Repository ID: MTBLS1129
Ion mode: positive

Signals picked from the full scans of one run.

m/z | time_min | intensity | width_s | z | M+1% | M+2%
424.227 | 2.33 | 5.8e3 | 2 | 3 | 77 | -
659.340 | 2.33 | 4.9e3 | 3 | 1 | 42 | -
370.212 | 2.33 | 4.8e3 | 2 | - | - | -
348.176 | 2.33 | 4.8e3 | 3 | - | - | -
229.155 | 2.33 | 1.9e4 | 4 | - | - | -
243.044 | 2.33 | 1.2e4 | 3 | - | - | -
120.080 | 2.33 | 1.2e4 | 3 | - | - | -
369.213 | 2.33 | 9.0e3 | 3 | - | - | -
166.086 | 2.33 | 5.2e3 | 4 | - | - | -
635.842 | 2.33 | 5.2e3 | 3 | 2 | 56 | -
457.908 | 2.33 | 4.9e3 | 3 | - | - | -
631.826 | 2.33 | 4.9e3 | 2 | 2 | 60 | -
412.208 | 2.33 | 4.8e3 | 2 | - | - | -
421.890 | 2.33 | 4.7e3 | 2 | - | - | -
289.049 | 2.34 | 2.8e4 | 2 | 1 | 15 | -
435.239 | 2.34 | 2.7e4 | 2 | 2 | 45 | -
227.078 | 2.34 | 2.7e4 | 2 | - | - | -
115.054 | 2.34 | 2.5e4 | 2 | - | - | -
235.671 | 2.34 | 2.5e4 | 3 | 2 | 25 | -
244.165 | 2.34 | 2.3e4 | 3 | - | - | -
142.065 | 2.34 | 1.8e4 | 2 | - | - | -
130.065 | 2.34 | 1.7e4 | 2 | - | - | -
243.181 | 2.34 | 1.6e4 | 2 | 2 | 26 | -
410.696 | 2.34 | 1.5e4 | 2 | - | - | -
492.314 | 2.34 | 1.5e4 | 2 | - | - | -
447.137 | 2.34 | 1.2e4 | 2 | - | - | -
160.076 | 2.34 | 8.6e3 | 2 | - | - | -
284.071 | 2.34 | 8.0e3 | 3 | - | - | -
302.080 | 2.34 | 8.0e3 | 3 | - | - | -
373.000 | 2.34 | 7.8e3 | 3 | - | - | -
548.936 | 2.34 | 7.7e3 | 2 | 3 | 130 | -
308.703 | 2.34 | 6.6e3 | 3 | - | - | -
395.193 | 2.34 | 6.2e3 | 3 | - | - | -
514.300 | 2.34 | 5.3e3 | 3 | - | - | -
454.208 | 2.34 | 5.2e3 | 3 | 2 | 46 | -
273.075 | 2.34 | 5.0e3 | 3 | - | - | -
462.285 | 2.34 | 4.8e3 | 2 | - | - | -
664.971 | 2.34 | 1.9e4 | 2 | 3 | 95 | -
498.981 | 2.34 | 9.8e3 | 2 | 2 | 57 | -
306.038 | 2.34 | 9.3e3 | 2 | - | - | -
357.248 | 2.34 | 9.1e3 | 3 | - | - | -
199.182 | 2.34 | 8.3e3 | 2 | - | - | -
178.133 | 2.34 | 6.9e3 | 2 | - | - | -
365.532 | 2.34 | 5.2e3 | 3 | 3 | 67 | -
329.192 | 2.34 | 4.9e3 | 3 | - | - | -
808.429 | 2.34 | 4.9e3 | 2 | - | - | -
437.735 | 2.35 | 2.2e4 | 2 | 2 | 46 | -
365.182 | 2.35 | 1.1e4 | 3 | 2 | 42 | -
501.375 | 2.35 | 8.5e3 | 2 | - | - | -
499.235 | 2.35 | 8.2e3 | 2 | - | - | -
397.731 | 2.35 | 7.9e3 | 2 | - | - | -
520.228 | 2.35 | 5.9e3 | 2 | - | - | -
529.632 | 2.35 | 5.3e3 | 2 | 3 | 87 | -
474.261 | 2.35 | 4.7e3 | 2 | - | - | -
416.249 | 2.35 | 2.7e4 | 2 | 2 | 43 | -
548.774 | 2.35 | 1.0e4 | 2 | 2 | 100 | -
528.278 | 2.35 | 7.6e3 | 2 | 2 | 50 | -
323.680 | 2.35 | 5.9e3 | 3 | - | - | -
421.549 | 2.35 | 4.9e3 | 2 | - | - | -
527.778 | 2.36 | 1.8e4 | 2 | 2 | 50 | -
366.188 | 2.36 | 1.4e4 | 2 | 3 | 62 | -
453.206 | 2.36 | 1.2e4 | 2 | 2 | 46 | -
440.257 | 2.36 | 7.3e3 | 3 | 2 | 57 | -
258.182 | 2.36 | 6.4e3 | 2 | - | - | -
375.951 | 2.36 | 5.1e3 | 3 | - | - | -
466.227 | 2.37 | 1.2e4 | 2 | 1 | 35 | -
500.922 | 2.37 | 8.4e3 | 2 | 3 | 75 | -
805.336 | 2.37 | 6.4e3 | 2 | 1 | 38 | -
488.211 | 2.37 | 6.2e3 | 2 | - | - | -
532.199 | 2.37 | 5.9e3 | 2 | - | - | -
422.146 | 2.37 | 5.0e3 | 2 | - | - | -
600.283 | 2.37 | 4.8e3 | 3 | 3 | 110 | -
573.290 | 2.37 | 4.8e3 | 3 | - | - | -
366.685 | 2.37 | 6.1e3 | 2 | - | - | -
370.669 | 2.37 | 5.7e3 | 2 | - | - | -
367.189 | 2.37 | 4.8e3 | 3 | - | - | -
492.725 | 2.38 | 1.3e4 | 3 | 2 | 61 | -
453.236 | 2.38 | 1.1e4 | 2 | 3 | 65 | -
543.316 | 2.38 | 8.1e3 | 2 | - | - | -
378.639 | 2.38 | 6.5e3 | 2 | - | - | -
405.600 | 2.38 | 5.9e3 | 2 | 2 | 39 | -
488.573 | 2.38 | 5.1e3 | 3 | 3 | 75 | -
433.194 | 2.38 | 4.8e3 | 2 | - | - | -
367.656 | 2.38 | 4.8e3 | 3 | - | - | -
577.262 | 2.38 | 1.7e4 | 2 | 1 | 33 | -
441.331 | 2.38 | 1.0e4 | 2 | - | - | -
559.306 | 2.38 | 8.2e3 | 2 | - | - | -
718.042 | 2.38 | 5.8e3 | 2 | 3 | 115 | -
281.113 | 2.39 | 1.4e4 | 3 | - | - | -
332.184 | 2.39 | 6.3e3 | 2 | - | - | -
661.302 | 2.39 | 4.8e3 | 3 | - | - | -
682.038 | 2.39 | 8.5e3 | 2 | 3 | 95 | -
291.667 | 2.39 | 8.0e3 | 2 | - | - | -
292.506 | 2.39 | 6.6e3 | 2 | - | - | -
438.254 | 2.40 | 1.1e4 | 3 | 2 | 51 | -
748.334 | 2.40 | 9.6e3 | 2 | 1 | 32 | -
475.767 | 2.40 | 9.4e3 | 3 | - | - | -
446.215 | 2.40 | 9.4e3 | 2 | 2 | 50 | -
460.275 | 2.40 | 9.3e3 | 2 | - | - | -
393.644 | 2.40 | 7.7e3 | 2 | 2 | 39 | -
